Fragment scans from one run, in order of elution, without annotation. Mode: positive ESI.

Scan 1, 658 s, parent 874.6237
1. 68.9929=12
2. 193.0943=10
3. 226.9498=65
4. 265.9602=24
5. 315.1555=11
6. 355.2771=11
7. 430.9047=15
8. 438.4995=100
9. 439.5025=42
10. 441.2956=67
11. 442.2992=16
12. 443.3045=27
13. 455.3120=65
14. 456.3145=39
15. 457.3076=17
16. 462.9572=11
17. 494.5629=13
18. 498.9039=16
19. 523.6067=11
20. 566.8779=13
21. 621.7498=10
22. 640.0912=11

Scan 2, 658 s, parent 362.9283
1. 122.0977=6
2. 129.9865=5
3. 135.0774=6
4. 148.1210=6
5. 156.9865=5
6. 158.9624=64
7. 160.9744=5
8. 190.7732=7
9. 226.9524=100
10. 228.9531=5
11. 239.2364=5
12. 261.1224=5
13. 294.9400=5
14. 305.1622=5
15. 319.2313=6
16. 359.1035=5
17. 360.0885=6
18. 360.1672=7
19. 361.1078=7
20. 361.1463=9
21. 361.1997=7
22. 361.2368=5

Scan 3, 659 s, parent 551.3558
1. 134.9988=7
2. 141.0522=8
3. 156.1377=8
4. 215.0882=6
5. 226.9444=7
6. 233.9373=6
7. 252.8685=6
8. 255.2859=8
9. 382.2449=7
10. 445.8656=8
11. 481.2577=17
12. 482.2585=10
13. 488.8085=8
14. 503.2397=7
15. 507.5610=7
16. 509.4325=7
17. 524.8203=6
18. 548.4291=10
19. 548.5037=7
20. 549.2590=12
21. 549.3880=8
22. 551.3519=100

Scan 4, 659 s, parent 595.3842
1. 155.0702=6
2. 158.9666=6
3. 173.0745=6
4. 184.8884=6
5. 226.9501=12
6. 252.8749=6
7. 283.1216=7
8. 340.3574=7
9. 362.9250=14
10. 387.2301=7
11. 388.9435=6
12. 389.8377=7
13. 456.3148=6
14. 511.2759=6
15. 522.5839=6
16. 525.2823=28
17. 526.2867=7
18. 529.0234=8
19. 547.2738=8
20. 565.8526=6
21. 593.5190=7
22. 595.3811=100

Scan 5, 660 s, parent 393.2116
1. 158.9580=6
2. 189.0834=6
3. 226.9521=10
4. 255.0282=8
5. 257.9223=5
6. 310.8126=6
7. 346.7757=5
8. 362.1779=7
9. 373.0320=8
10. 374.2130=5
11. 376.3606=5
12. 377.3265=5
13. 391.1679=13
14. 391.2349=7
15. 391.3293=8
16. 391.3766=6
17. 393.2091=100

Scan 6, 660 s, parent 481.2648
1. 97.0999=5
2. 163.0541=4
3. 226.9490=5
4. 228.2673=5
5. 243.2765=6
6. 256.2626=4
7. 269.9138=5
8. 312.0806=4
9. 346.9058=4
10. 347.0244=5
11. 413.2630=4
12. 441.2965=32
13. 442.2999=14
14. 442.8110=6
15. 442.8864=6
16. 452.3183=4
17. 463.5149=5
18. 478.2764=5
19. 478.3156=4
20. 478.3853=4
21. 479.2412=8
22. 481.2581=100

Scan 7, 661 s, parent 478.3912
1. 120.9830=52
2. 127.1475=64
3. 149.0212=59
4. 150.0309=75
5. 204.0796=59
6. 214.2541=70
7. 228.2372=51
8. 256.2641=51
9. 270.6992=52
10. 303.1065=56
11. 339.2418=56
12. 343.8838=52
13. 377.2028=64
14. 413.2630=58
15. 433.2929=54
16. 437.3291=52
17. 438.5370=58
18. 441.2967=100
19. 441.7688=56
20. 475.3132=61
21. 475.4861=55
22. 475.8247=59

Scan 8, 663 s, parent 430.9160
1. 90.8822=3
2. 129.9823=3
3. 149.0242=6
4. 158.9648=16
5. 226.9513=100
6. 227.9557=3
7. 265.9632=3
8. 277.2954=3
9. 294.9342=4
10. 307.2065=4
11. 318.8687=3
12. 319.7080=3
13. 320.8633=4
14. 325.8259=3
15. 343.1803=4
16. 362.9194=5
17. 415.2517=7
18. 428.2214=6
19. 428.7390=5
20. 429.1725=4
21. 429.2831=13
22. 429.3181=22

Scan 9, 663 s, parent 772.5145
1. 158.9661=16
2. 226.9488=100
3. 229.9550=9
4. 248.8249=11
5. 273.1944=9
6. 315.1903=12
7. 315.8585=13
8. 362.9218=26
9. 430.9122=30
10. 480.9018=10
11. 498.8997=33
12. 526.3420=9
13. 545.3428=13
14. 566.8909=20
15. 571.9178=9
16. 593.3701=10
17. 605.9197=9
18. 619.3978=11
19. 634.8812=11
20. 636.8020=9
21. 729.3869=11
22. 770.8450=14

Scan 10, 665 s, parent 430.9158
1. 90.9769=7
2. 102.0911=8
3. 113.0930=6
4. 149.0233=7
5. 151.0396=6
6. 158.9640=15
7. 167.0225=7
8. 184.8966=7
9. 199.0054=8
10. 203.0548=6
11. 224.9390=9
12. 226.9510=100
13. 227.9511=7
14. 231.0605=6
15. 343.7772=8
16. 362.9193=8
17. 365.1863=7
18. 428.2292=12
19. 428.2951=11
20. 429.1781=12
21. 429.2813=8
22. 429.3145=21

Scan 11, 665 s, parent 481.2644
1. 150.0238=6
2. 178.0055=6
3. 203.0689=7
4. 226.9491=7
5. 256.2537=6
6. 268.3046=6
7. 276.1758=8
8. 279.7894=7
9. 388.8416=8
10. 394.7548=8
11. 411.2269=7
12. 412.1840=10
13. 437.4837=6
14. 440.3107=7
15. 441.2966=40
16. 442.3026=12
17. 443.2976=6
18. 447.0728=8
19. 464.2786=6
20. 466.2877=7
21. 474.2940=6
22. 481.2621=100

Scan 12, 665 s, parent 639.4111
1. 158.9631=5
2. 191.0950=5
3. 226.9475=6
4. 265.9592=6
5. 347.0360=7
6. 362.9216=8
7. 388.2336=6
8. 410.9565=7
9. 501.9986=5
10. 525.0485=6
11. 553.2938=6
12. 567.9000=7
13. 569.3068=16
14. 570.3116=6
15. 570.3595=7
16. 571.3248=8
17. 573.8441=5
18. 593.5920=5
19. 637.3778=8
20. 637.4797=7
21. 637.6270=8
22. 639.4056=100

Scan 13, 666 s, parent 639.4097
1. 122.0957=14
2. 122.1111=11
3. 129.9822=7
4. 158.9734=8
5. 226.1708=8
6. 252.8911=9
7. 283.2560=13
8. 300.9696=8
9. 315.1760=8
10. 355.0723=9
11. 364.9205=12
12. 377.2501=7
13. 569.3126=10
14. 570.3207=8
15. 570.4409=8
16. 618.5110=8
17. 636.1021=8
18. 636.5977=7
19. 636.9758=7
20. 637.4056=18
21. 637.5335=9
22. 639.4078=100

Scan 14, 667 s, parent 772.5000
1. 158.9630=45
2. 226.9513=99
3. 234.0930=15
4. 265.9692=19
5. 272.1306=15
6. 294.9417=22
7. 342.2258=15
8. 362.9263=50
9. 381.2422=17
10. 430.9132=51
11. 435.0440=17
12. 469.9154=19
13. 471.9698=17
14. 498.9015=35
15. 511.8304=17
16. 514.7930=16
17. 566.8875=60
18. 567.9006=18
19. 702.8535=20
20. 707.6511=16
21. 770.8527=17
22. 772.4906=100

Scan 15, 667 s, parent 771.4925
1. 158.9643=38
2. 202.1215=15
3. 205.0479=8
4. 206.1551=8
5. 214.1409=8
6. 226.9513=84
7. 228.9516=10
8. 280.1626=8
9. 300.1561=9
10. 307.2131=9
11. 362.9260=29
12. 430.9128=48
13. 469.9289=10
14. 498.9017=51
15. 566.8916=32
16. 634.8798=32
17. 701.3960=9
18. 706.6381=9
19. 708.4557=8
20. 769.4240=9
21. 769.5332=10
22. 771.4830=100

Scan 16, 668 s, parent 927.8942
1. 105.0687=6
2. 176.0698=6
3. 226.9521=21
4. 242.9295=6
5. 250.0883=6
6. 362.9246=11
7. 430.9107=7
8. 441.2850=5
9. 446.2292=6
10. 448.2078=9
11. 464.2405=10
12. 494.5640=100
13. 495.5670=35
14. 496.3783=6
15. 496.5750=6
16. 508.5758=7
17. 510.5747=6
18. 522.6209=6
19. 577.8659=6
20. 727.4627=6
21. 796.7667=5
22. 859.5283=11

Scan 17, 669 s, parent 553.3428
1. 158.9630=5
2. 254.2831=5
3. 441.2196=15
4. 442.2172=6
5. 465.2519=4
6. 469.8912=3
7. 482.2494=3
8. 483.2644=4
9. 488.1155=4
10. 497.2765=100
11. 498.2802=40
12. 499.2830=17
13. 500.2807=5
14. 538.2973=3
15. 550.5836=6
16. 550.6255=15
17. 551.3510=28
18. 551.6267=4
19. 551.8213=5

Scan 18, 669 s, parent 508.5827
1. 129.9864=4
2. 141.0544=3
3. 189.0123=3
4. 243.1244=3
5. 256.2597=6
6. 256.3032=7
7. 258.2804=4
8. 268.3009=4
9. 270.3116=6
10. 271.3217=4
11. 360.2053=4
12. 391.7310=4
13. 437.2404=5
14. 438.2263=5
15. 441.2990=10
16. 442.2709=3
17. 443.3011=3
18. 470.3486=4
19. 506.3120=5
20. 506.5093=6
21. 506.5539=5
22. 508.5789=100

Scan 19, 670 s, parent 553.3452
1. 122.0977=4
2. 125.1047=3
3. 216.9165=9
4. 221.8156=3
5. 226.9464=3
6. 240.2780=3
7. 298.3267=4
8. 441.2124=17
9. 442.2318=5
10. 468.7577=3
11. 485.2659=4
12. 497.0786=3
13. 497.2783=100
14. 498.2823=34
15. 498.3796=3
16. 499.2863=4
17. 505.3149=3
18. 550.6263=14
19. 551.3563=30
20. 551.6211=16
21. 551.8300=5
22. 553.3511=4

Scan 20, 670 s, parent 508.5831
1. 129.9888=3
2. 142.0633=3
3. 171.0018=3
4. 215.0796=3
5. 232.1327=3
6. 245.1585=4
7. 245.9819=3
8. 249.1572=3
9. 254.2821=3
10. 256.2963=3
11. 284.3285=3
12. 306.8999=4
13. 379.1772=3
14. 439.1586=3
15. 441.2984=6
16. 469.3228=4
17. 471.8913=3
18. 479.2960=3
19. 505.3171=3
20. 505.5613=3
21. 506.5583=7
22. 508.5771=100

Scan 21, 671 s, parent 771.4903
1. 122.0945=19
2. 143.1066=10
3. 158.9641=14
4. 199.1110=10
5. 200.9492=14
6. 226.9519=84
7. 227.9489=14
8. 247.8333=9
9. 255.1715=12
10. 350.2280=9
11. 362.9233=58
12. 366.0882=9
13. 430.9124=27
14. 498.9001=30
15. 516.0032=10
16. 538.3616=10
17. 566.8898=22
18. 567.8856=12
19. 634.8790=16
20. 768.7252=9
21. 769.4777=9
22. 771.4855=100

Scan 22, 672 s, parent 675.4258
1. 135.0038=13
2. 140.0592=9
3. 226.9500=29
4. 237.2311=10
5. 257.8338=10
6. 263.1625=10
7. 265.9629=14
8. 337.8553=9
9. 338.1516=10
10. 349.2725=13
11. 357.1874=10
12. 362.9250=18
13. 401.9364=16
14. 425.5122=13
15. 495.2845=10
16. 515.3358=10
17. 575.3484=13
18. 583.8918=9
19. 630.6733=12
20. 640.3366=10
21. 673.4997=19
22. 675.4247=100

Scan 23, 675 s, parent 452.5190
1. 159.0133=10
2. 172.1122=9
3. 175.0227=6
4. 230.2468=8
5. 254.2903=8
6. 283.3124=9
7. 315.1930=9
8. 317.1926=8
9. 326.3318=7
10. 338.8609=7
11. 355.1917=7
12. 356.2051=7
13. 367.1321=8
14. 388.1391=7
15. 394.3512=7
16. 399.3548=7
17. 419.2403=7
18. 450.2384=8
19. 450.2927=8
20. 450.4115=8
21. 450.4942=7
22. 452.5159=100

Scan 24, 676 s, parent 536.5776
1. 156.9917=3
2. 221.1488=3
3. 226.9510=4
4. 227.9635=3
5. 265.9596=16
6. 284.2923=11
7. 319.3830=3
8. 346.2385=3
9. 362.6910=3
10. 362.9298=3
11. 453.7780=3
12. 453.8027=3
13. 457.4414=3
14. 469.3252=7
15. 470.3274=4
16. 520.5405=3
17. 520.5948=4
18. 533.3306=5
19. 533.3673=5
20. 533.4032=3
21. 534.5720=4
22. 536.5740=100

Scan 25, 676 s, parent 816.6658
1. 158.0157=15
2. 195.9787=19
3. 200.9498=15
4. 226.9488=39
5. 252.0586=18
6. 271.0527=15
7. 289.1812=16
8. 309.9988=18
9. 405.8997=16
10. 430.9067=18
11. 441.9525=18
12. 485.7830=20
13. 490.3118=18
14. 515.8711=26
15. 534.3781=15
16. 562.3442=18
17. 651.4614=15
18. 783.2604=17
19. 812.1921=16
20. 812.5249=24
21. 813.8152=25
22. 816.6614=100

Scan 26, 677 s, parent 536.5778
1. 129.9879=3
2. 226.9514=6
3. 228.9534=2
4. 235.1289=3
5. 263.1716=3
6. 265.9604=17
7. 284.2896=11
8. 285.3006=3
9. 380.3869=3
10. 401.0228=3
11. 401.9332=3
12. 430.9264=2
13. 458.9366=4
14. 469.3246=5
15. 470.3174=6
16. 492.5422=3
17. 533.3715=3
18. 533.5447=8
19. 534.2968=5
20. 534.3810=3
21. 534.5594=3
22. 536.5755=100

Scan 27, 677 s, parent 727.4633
1. 133.0839=8
2. 199.1203=8
3. 224.1514=10
4. 226.9500=15
5. 320.8654=7
6. 375.1954=8
7. 447.2910=8
8. 456.8375=11
9. 479.9842=8
10. 490.8103=10
11. 524.8340=7
12. 592.8238=10
13. 616.9019=8
14. 620.4117=9
15. 657.3697=13
16. 661.8047=8
17. 685.4253=9
18. 693.4894=8
19. 709.8641=8
20. 725.4168=12
21. 725.4753=11
22. 727.4573=100

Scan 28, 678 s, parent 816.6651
1. 115.0719=25
2. 135.0033=35
3. 197.1117=24
4. 197.9761=25
5. 208.1381=33
6. 209.0453=24
7. 226.9493=42
8. 230.1445=24
9. 231.1691=25
10. 243.9431=37
11. 321.8707=25
12. 362.9187=24
13. 413.9268=27
14. 430.9082=33
15. 504.7396=25
16. 519.4216=25
17. 567.3871=25
18. 583.9184=25
19. 591.9050=26
20. 613.9050=29
21. 813.4752=25
22. 816.6557=100

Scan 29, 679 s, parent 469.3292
1. 129.9874=7
2. 130.9689=6
3. 184.8856=7
4. 200.9521=6
5. 241.2327=6
6. 265.9640=46
7. 268.9671=7
8. 297.7740=7
9. 337.1163=6
10. 354.7912=6
11. 378.7012=6
12. 398.7116=7
13. 426.3867=6
14. 445.2615=6
15. 466.3161=6
16. 466.4986=19
17. 466.5287=17
18. 467.1001=10
19. 467.2415=11
20. 467.3093=6
21. 467.5322=20
22. 469.3288=100

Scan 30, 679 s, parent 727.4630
1. 218.9206=8
2. 219.0090=9
3. 226.9535=8
4. 229.2251=8
5. 248.0687=7
6. 253.8891=8
7. 310.0210=9
8. 413.9522=9
9. 417.2509=9
10. 453.3063=8
11. 474.3294=7
12. 524.8218=13
13. 577.3593=8
14. 592.8137=9
15. 635.4218=8
16. 685.4299=10
17. 687.4271=8
18. 706.4922=9
19. 708.4774=8
20. 724.6060=9
21. 725.4385=15
22. 727.4587=100

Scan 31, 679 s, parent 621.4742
1. 139.0353=10
2. 166.0877=9
3. 173.0774=9
4. 197.9738=12
5. 211.0633=12
6. 225.0886=11
7. 226.9497=11
8. 252.8722=9
9. 265.9684=16
10. 281.8477=9
11. 309.1695=14
12. 323.1798=9
13. 352.8945=12
14. 407.2755=16
15. 421.3058=9
16. 435.2995=9
17. 553.3724=9
18. 617.8729=9
19. 618.4403=11
20. 619.4058=16
21. 619.4888=18
22. 621.4664=100

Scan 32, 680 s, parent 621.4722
1. 198.0508=11
2. 211.0627=9
3. 226.9506=10
4. 235.1317=10
5. 239.0890=7
6. 253.0989=11
7. 265.9530=9
8. 291.1929=10
9. 340.3616=8
10. 351.2174=8
11. 394.2607=9
12. 407.2791=13
13. 420.8892=10
14. 492.5428=8
15. 507.3614=11
16. 509.3749=9
17. 549.2832=8
18. 603.4572=7
19. 618.3706=9
20. 619.3466=13
21. 619.4067=23
22. 621.4697=100

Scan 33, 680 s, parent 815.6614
1. 122.1001=9
2. 158.9648=9
3. 159.9737=7
4. 200.9548=8
5. 201.1367=9
6. 216.1319=7
7. 226.9518=32
8. 273.1810=8
9. 323.1869=7
10. 401.9530=7
11. 491.3584=9
12. 495.5674=10
13. 577.3400=7
14. 582.8430=7
15. 600.3910=7
16. 608.8721=7
17. 642.9017=8
18. 657.5430=7
19. 797.3177=7
20. 802.7388=8
21. 803.1392=7
22. 815.6564=100

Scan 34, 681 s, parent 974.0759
1. 158.9626=11
2. 226.9516=60
3. 255.0670=8
4. 294.9340=30
5. 362.9231=31
6. 430.9158=11
7. 462.2315=10
8. 494.5630=100
9. 495.5679=63
10. 496.5756=11
11. 498.9014=10
12. 499.2916=8
13. 522.5988=12
14. 523.5987=9
15. 566.8854=14
16. 634.8589=11
17. 702.8688=10
18. 716.4831=8
19. 838.8249=13
20. 907.6343=8
21. 969.6606=11
22. 971.6237=11

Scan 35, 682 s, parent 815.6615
1. 129.9935=7
2. 135.0059=8
3. 137.8349=6
4. 185.0009=6
5. 203.1258=6
6. 226.9528=15
7. 228.9569=7
8. 233.1255=8
9. 245.9447=7
10. 320.8581=9
11. 383.2500=7
12. 388.8655=6
13. 404.9110=6
14. 435.2639=6
15. 494.0088=7
16. 515.8997=6
17. 522.5962=6
18. 548.2759=7
19. 613.9062=7
20. 707.4655=7
21. 813.5394=6
22. 815.6575=100

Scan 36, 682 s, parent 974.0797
1. 201.1281=6
2. 226.9496=35
3. 236.1590=5
4. 294.9403=7
5. 362.9270=9
6. 374.2656=5
7. 430.9174=11
8. 438.5049=6
9. 439.5075=6
10. 462.2326=5
11. 464.1288=5
12. 492.0555=5
13. 494.5639=100
14. 495.5679=31
15. 496.5688=6
16. 539.3555=5
17. 634.8759=5
18. 698.4842=5
19. 702.8713=8
20. 807.5331=5
21. 838.8268=8
22. 903.5570=6

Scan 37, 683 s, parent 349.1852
1. 209.0747=5
2. 216.9140=4
3. 218.1675=5
4. 265.9630=4
5. 284.9973=4
6. 301.7334=5
7. 333.2686=4
8. 334.3012=4
9. 347.1392=10
10. 347.1609=4
11. 347.2072=4
12. 347.2591=4
13. 349.1835=100

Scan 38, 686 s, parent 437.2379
1. 145.9644=5
2. 150.0223=4
3. 183.0634=4
4. 206.1391=5
5. 214.2499=4
6. 231.0831=4
7. 252.8797=4
8. 254.2806=4
9. 300.9677=5
10. 320.8629=4
11. 321.8660=4
12. 346.2711=4
13. 349.2030=5
14. 371.1536=4
15. 397.9866=5
16. 406.2279=5
17. 418.1559=5
18. 420.4177=4
19. 434.2133=7
20. 435.2335=6
21. 435.3991=4
22. 437.2368=100

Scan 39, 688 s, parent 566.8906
1. 158.9632=55
2. 182.2047=13
3. 226.9516=100
4. 228.9603=15
5. 232.9710=14
6. 265.9654=21
7. 282.1822=18
8. 284.2905=13
9. 284.3159=15
10. 294.9402=32
11. 362.9259=48
12. 430.9109=58
13. 431.9119=16
14. 442.2266=14
15. 454.7784=13
16. 497.2750=39
17. 522.5688=20
18. 563.3453=13
19. 563.3745=18
20. 565.2816=16
21. 565.3294=32
22. 565.3698=20

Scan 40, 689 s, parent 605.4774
1. 123.0957=8
2. 124.0980=10
3. 158.9635=11
4. 188.1102=8
5. 265.9586=15
6. 280.2716=11
7. 282.3123=9
8. 284.2950=10
9. 295.0180=8
10. 336.9225=9
11. 362.9352=11
12. 401.9392=11
13. 409.2908=8
14. 455.2898=9
15. 469.9254=8
16. 472.8982=8
17. 497.2793=13
18. 573.3593=13
19. 602.3635=11
20. 603.3533=12
21. 603.5530=9
22. 605.4750=100

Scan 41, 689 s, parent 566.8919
1. 107.0709=11
2. 158.9637=56
3. 159.9706=10
4. 191.0588=11
5. 197.9692=13
6. 226.9492=100
7. 245.2171=12
8. 253.0643=10
9. 265.9559=21
10. 294.9365=22
11. 298.8625=11
12. 362.9218=47
13. 363.9304=19
14. 430.9102=40
15. 439.2619=13
16. 483.1763=11
17. 498.9000=22
18. 510.5479=11
19. 520.5977=11
20. 536.5756=22
21. 563.3931=14
22. 564.4262=13

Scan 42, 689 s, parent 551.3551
1. 127.0362=12
2. 130.1610=11
3. 141.1606=8
4. 165.0985=9
5. 197.9758=12
6. 226.9532=9
7. 254.2815=9
8. 259.0035=8
9. 280.3016=9
10. 282.3139=10
11. 331.1667=10
12. 364.2086=9
13. 417.2289=9
14. 463.2487=9
15. 465.5175=10
16. 481.2546=52
17. 482.5203=11
18. 483.2594=8
19. 492.5485=16
20. 496.5363=9
21. 549.5115=10
22. 551.3505=100

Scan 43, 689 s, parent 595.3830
1. 120.9872=9
2. 142.0582=9
3. 158.9639=9
4. 226.9480=8
5. 254.2974=7
6. 269.3016=7
7. 333.0891=8
8. 361.6795=10
9. 362.9246=16
10. 384.2195=7
11. 456.2543=7
12. 458.9451=7
13. 472.9241=7
14. 510.1729=7
15. 525.2834=24
16. 529.3244=7
17. 538.5913=8
18. 539.3398=9
19. 592.6163=7
20. 592.8876=7
21. 593.6890=8
22. 595.3755=100

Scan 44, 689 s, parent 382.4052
1. 87.0468=8
2. 91.9360=6
3. 158.1521=6
4. 160.1116=7
5. 190.9048=6
6. 245.1143=8
7. 247.9204=6
8. 254.2879=6
9. 258.2705=6
10. 291.0387=7
11. 304.2750=6
12. 313.1746=7
13. 365.3718=7
14. 380.7281=8
15. 382.4021=100

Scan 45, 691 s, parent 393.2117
1. 90.9749=3
2. 128.0626=3
3. 149.0162=3
4. 158.9620=11
5. 189.0863=3
6. 195.1162=4
7. 226.9492=7
8. 254.8821=3
9. 262.8716=3
10. 266.9596=4
11. 284.2948=4
12. 326.0190=3
13. 349.2564=3
14. 359.3259=3
15. 362.1989=4
16. 374.1978=3
17. 390.1729=3
18. 390.2397=3
19. 391.1911=3
20. 391.2555=7
21. 391.3807=6
22. 393.2088=100

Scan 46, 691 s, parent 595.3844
1. 90.9749=6
2. 122.0933=7
3. 132.9875=8
4. 150.1261=6
5. 158.9614=9
6. 193.0809=7
7. 255.3017=6
8. 282.3159=11
9. 294.9412=16
10. 456.8374=6
11. 459.2700=7
12. 463.0482=7
13. 492.5475=8
14. 509.2672=14
15. 522.2426=8
16. 525.2835=8
17. 551.5515=6
18. 558.5657=9
19. 592.3896=7
20. 592.6519=7
21. 593.4717=6
22. 595.3780=100

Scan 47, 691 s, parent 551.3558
1. 107.0835=6
2. 123.1026=8
3. 144.0700=9
4. 209.0339=6
5. 219.0821=7
6. 235.1229=6
7. 254.2816=14
8. 265.9562=12
9. 338.1395=7
10. 403.2261=7
11. 429.2096=7
12. 442.3172=6
13. 463.2024=6
14. 465.2320=8
15. 481.2594=20
16. 482.2728=6
17. 508.5522=8
18. 519.8484=6
19. 534.5905=6
20. 548.5678=7
21. 549.3704=6
22. 551.3519=100

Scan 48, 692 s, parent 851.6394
1. 116.1141=10
2. 129.9866=10
3. 141.0617=10
4. 158.9657=11
5. 215.1876=10
6. 226.9504=43
7. 265.9604=12
8. 291.1910=16
9. 362.9295=17
10. 380.8261=9
11. 395.0277=9
12. 438.7918=10
13. 453.7719=11
14. 494.5669=15
15. 498.8908=12
16. 583.4310=18
17. 583.8762=9
18. 590.8797=11
19. 597.4221=10
20. 728.9811=10
21. 831.6852=9
22. 851.6357=100

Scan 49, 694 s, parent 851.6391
1. 165.1236=10
2. 223.2054=16
3. 226.9509=26
4. 284.8912=10
5. 291.1906=10
6. 313.1949=11
7. 319.1402=10
8. 354.0507=10
9. 362.9780=10
10. 369.3748=10
11. 419.3526=12
12. 469.9282=10
13. 491.4171=10
14. 509.0797=10
15. 583.4308=20
16. 584.4291=23
17. 597.3974=19
18. 711.4743=10
19. 714.4875=10
20. 719.8547=10
21. 850.0158=11
22. 851.6302=100

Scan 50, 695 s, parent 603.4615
1. 108.0818=6
2. 122.0966=11
3. 129.9856=4
4. 158.9635=5
5. 173.0842=5
6. 210.0298=5
7. 226.9500=17
8. 227.9568=5
9. 265.9609=8
10. 270.9602=5
11. 291.1734=6
12. 298.9823=5
13. 303.1054=4
14. 322.1946=5
15. 326.2477=5
16. 348.2180=5
17. 362.9253=4
18. 439.8784=4
19. 467.8769=5
20. 559.5644=6
21. 601.3481=7
22. 603.4544=100

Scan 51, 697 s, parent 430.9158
1. 90.9922=10
2. 93.0253=11
3. 149.1330=7
4. 158.9617=10
5. 165.0914=10
6. 226.9507=100
7. 227.9507=7
8. 261.1452=7
9. 295.9393=7
10. 312.2947=13
11. 318.1260=10
12. 341.2286=7
13. 361.1019=8
14. 362.1881=8
15. 362.9260=10
16. 386.6551=10
17. 415.2359=8
18. 415.2601=8
19. 428.2355=9
20. 429.1638=13
21. 429.2679=13
22. 429.3165=16

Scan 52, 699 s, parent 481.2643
1. 107.9666=6
2. 109.0592=6
3. 122.0975=7
4. 127.1452=6
5. 174.9382=6
6. 175.9558=6
7. 207.1817=5
8. 209.0365=8
9. 242.9194=6
10. 321.2173=6
11. 367.3757=5
12. 377.2914=6
13. 413.2815=5
14. 433.3298=7
15. 437.2538=5
16. 441.2919=21
17. 443.2840=6
18. 478.7854=7
19. 479.2271=12
20. 479.3766=6
21. 479.7527=7
22. 481.2597=100

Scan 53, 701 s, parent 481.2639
1. 120.9858=7
2. 228.2414=7
3. 243.9426=5
4. 256.2604=4
5. 258.2818=4
6. 282.3153=5
7. 306.0641=4
8. 317.2899=4
9. 345.0160=4
10. 355.1334=4
11. 364.1692=4
12. 416.2566=4
13. 419.2302=4
14. 421.8709=4
15. 440.2874=4
16. 441.3008=12
17. 442.3015=7
18. 443.3497=5
19. 478.2815=5
20. 478.5576=8
21. 478.7816=5
22. 481.2625=100

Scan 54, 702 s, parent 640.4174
1. 109.0768=14
2. 122.0984=21
3. 133.0643=11
4. 189.0795=13
5. 215.0782=13
6. 257.1132=11
7. 262.1351=15
8. 312.3011=11
9. 359.8684=13
10. 362.9227=15
11. 370.1959=13
12. 386.2196=16
13. 393.2168=13
14. 474.2626=13
15. 504.9271=11
16. 524.5825=11
17. 551.3594=11
18. 569.3180=14
19. 570.3206=26
20. 637.3497=12
21. 637.5094=17
22. 640.4137=100

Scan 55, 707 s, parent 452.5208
1. 108.0772=4
2. 173.0758=5
3. 184.8911=7
4. 214.2501=6
5. 215.0257=5
6. 226.9540=6
7. 242.2840=5
8. 254.3030=6
9. 270.9864=7
10. 287.0689=6
11. 314.1399=5
12. 316.1892=5
13. 325.2279=5
14. 329.1591=5
15. 340.3232=5
16. 385.1366=5
17. 395.2164=4
18. 409.3310=5
19. 421.7454=6
20. 440.4014=5
21. 450.2531=9
22. 452.5189=100

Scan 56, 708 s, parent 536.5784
1. 95.1089=37
2. 130.0234=62
3. 159.0016=33
4. 183.1115=42
5. 221.0428=40
6. 227.0067=32
7. 231.1617=36
8. 266.0271=100
9. 285.1870=34
10. 296.0247=44
11. 300.1521=43
12. 332.2997=36
13. 359.0555=34
14. 399.2818=34
15. 401.2092=36
16. 405.0138=33
17. 469.4657=33
18. 470.0244=34
19. 492.6786=43
20. 533.6758=48
21. 534.3865=38
22. 534.7237=44

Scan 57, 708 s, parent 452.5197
1. 220.1204=57
2. 245.1618=71
3. 318.2813=62
4. 318.9422=84
5. 329.1720=74
6. 347.2504=72
7. 385.3179=59
8. 386.3188=57
9. 398.3993=61
10. 408.4542=67
11. 409.4323=67
12. 414.4500=64
13. 419.8571=61
14. 436.4507=100
15. 439.2831=71
16. 449.2811=64
17. 449.8593=87
18. 450.3407=80

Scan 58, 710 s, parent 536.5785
1. 130.0539=48
2. 159.0401=32
3. 202.1389=19
4. 227.0644=20
5. 266.0953=100
6. 295.0875=25
7. 299.2296=23
8. 371.3330=40
9. 439.4242=24
10. 465.7557=18
11. 471.0422=25
12. 492.5573=21
13. 494.7852=26
14. 521.7717=24
15. 531.7274=25
16. 533.1054=18
17. 533.5975=21
18. 533.7123=17
19. 533.8560=17
20. 534.6143=17
21. 534.8181=15
22. 534.8673=19

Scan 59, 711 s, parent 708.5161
1. 363.3484=4
2. 383.3326=5
3. 439.4221=22
4. 440.4247=8
5. 495.5140=100
6. 496.5167=33
7. 497.5193=7
8. 551.6037=52
9. 552.6086=19
10. 553.6124=3
11. 607.6932=18
12. 608.6962=7
13. 609.7065=4
14. 663.7855=74
15. 664.7881=27
16. 665.7944=6

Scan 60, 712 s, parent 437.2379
1. 163.0833=62
2. 165.0902=65
3. 184.9821=61
4. 209.2145=64
5. 274.8513=65
6. 276.3319=76
7. 297.2132=62
8. 301.1213=62
9. 301.3252=53
10. 315.3207=58
11. 321.0236=89
12. 371.3465=68
13. 372.3600=76
14. 417.4123=59
15. 434.4968=100
16. 435.4339=44
17. 435.4985=62

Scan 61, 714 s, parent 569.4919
1. 159.0028=28
2. 227.0084=100
3. 228.0094=14
4. 266.0304=12
5. 277.2440=10
6. 291.2630=79
7. 292.2679=31
8. 295.0123=32
9. 298.2491=14
10. 324.8429=9
11. 363.0162=75
12. 364.0165=17
13. 431.0180=61
14. 431.0771=9
15. 432.0107=16
16. 441.5103=10
17. 459.0808=11
18. 496.3496=10
19. 566.7517=9
20. 567.4645=13
21. 567.6049=12
22. 567.7759=11

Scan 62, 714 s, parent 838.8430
1. 107.0750=9
2. 135.1218=16
3. 159.0001=29
4. 173.1204=92
5. 175.1266=9
6. 198.0240=10
7. 227.0065=100
8. 244.0018=9
9. 291.2641=9
10. 363.0143=31
11. 431.0216=52
12. 441.4022=9
13. 470.0624=9
14. 495.7467=9
15. 499.0268=14
16. 567.0252=21
17. 606.0436=10
18. 635.0325=22
19. 679.6308=13
20. 703.0397=46
21. 704.0206=9
22. 771.0527=12

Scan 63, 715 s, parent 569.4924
1. 141.0487=8
2. 158.9541=31
3. 226.9375=100
4. 291.0088=9
5. 291.1747=99
6. 292.1783=14
7. 294.9178=27
8. 296.9202=8
9. 348.1584=9
10. 362.9052=77
11. 363.9081=11
12. 430.8886=52
13. 437.9452=8
14. 498.8782=9
15. 566.2673=9
16. 566.5809=10
17. 566.8664=8
18. 567.2676=18
19. 567.3099=10
20. 567.4409=9
21. 567.5599=10
22. 567.5925=18

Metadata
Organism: Cyanobacteria
MS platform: maXis
Preparation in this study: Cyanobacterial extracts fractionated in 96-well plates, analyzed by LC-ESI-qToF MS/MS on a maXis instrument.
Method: LC-ESI-qToF MS/MS, maXis
Data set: Cyanobacteria
MassIVE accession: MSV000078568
